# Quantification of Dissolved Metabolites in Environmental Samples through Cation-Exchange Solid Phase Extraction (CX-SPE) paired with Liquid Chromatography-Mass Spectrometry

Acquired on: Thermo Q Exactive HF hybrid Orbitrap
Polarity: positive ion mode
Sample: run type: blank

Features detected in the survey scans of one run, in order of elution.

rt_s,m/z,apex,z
496,382.201,2.0e4,-
496,89.060,1.9e4,-
496,227.175,1.8e4,-
496,108.081,1.8e4,-
496,421.049,1.6e4,-
496,68.462,1.5e4,-
496,208.170,1.4e4,-
497,314.018,2.3e4,-
497,150.113,2.0e4,-
497,128.071,1.6e4,-
497,153.066,1.5e4,-
497,680.481,1.4e4,-
497,275.091,1.4e4,-
498,550.709,2.6e4,-
498,140.143,2.5e4,-
498,372.961,1.7e4,-
498,284.134,1.6e4,-
498,245.150,1.6e4,-
498,126.086,1.5e4,-
499,456.027,8.9e4,-
499,353.936,7.4e4,-
499,166.975,5.5e4,-
499,144.928,2.7e4,-
499,278.903,2.5e4,-
499,590.064,2.4e4,-
499,227.139,2.4e4,-
499,166.087,2.1e4,-
499,226.211,2.0e4,-
499,411.261,2.0e4,-
499,438.179,1.9e4,-
499,315.301,1.9e4,-
499,156.102,1.8e4,-
499,155.082,1.7e4,-
499,340.619,1.7e4,-
499,412.993,1.7e4,-
499,680.994,1.6e4,-
499,195.113,1.6e4,-
499,304.176,1.3e4,-
500,160.108,2.0e4,-
500,212.258,1.8e4,-
501,154.050,2.4e4,-
502,126.078,3.0e4,-
502,351.938,1.7e4,-
502,77.039,1.7e4,-
502,229.073,1.6e4,-
503,136.022,5.1e4,-
503,80.132,3.0e4,-
503,316.188,1.6e4,-
503,140.071,1.5e4,-
503,127.076,1.4e4,-
504,656.254,7.0e4,-
504,126.137,5.3e4,-
504,430.021,2.4e4,-
504,233.915,2.2e4,-
504,184.108,1.9e4,-
504,318.301,1.8e4,-
504,297.160,1.5e4,-
504,250.941,1.4e4,-
504,227.159,1.9e4,-
504,141.051,1.8e4,-
504,512.504,1.6e4,-
505,410.182,1.5e4,-
506,98.097,2.0e4,-
506,152.071,1.4e4,-
507,106.053,5.6e4,-
507,427.155,2.6e4,-
507,131.163,2.3e4,-
507,340.619,2.1e4,-
507,198.186,2.0e4,-
507,108.081,1.8e4,-
508,138.055,2.7e4,-
508,117.103,1.9e4,-
508,128.071,1.9e4,-
508,108.045,1.6e4,-
509,578.275,6.1e4,1
509,467.147,3.2e4,-
509,146.081,1.9e4,-
509,312.041,1.9e4,-
509,657.255,1.9e4,-
509,141.102,1.4e4,-
510,245.079,4.0e4,-
510,370.963,3.7e4,-
510,176.092,2.2e4,-
510,176.140,1.8e4,-
510,170.097,1.6e4,-
510,143.118,1.4e4,-
511,164.007,6.0e4,-
511,458.025,4.2e4,-
511,439.211,3.8e4,-
511,252.138,3.1e4,-
511,181.034,2.8e4,-
511,145.986,2.4e4,-
511,219.047,2.2e4,-
511,121.076,2.0e4,-
511,229.199,1.9e4,-
511,97.065,1.6e4,-
511,536.165,1.6e4,-
511,189.020,1.5e4,-
511,68.462,1.5e4,-
511,185.129,1.4e4,-
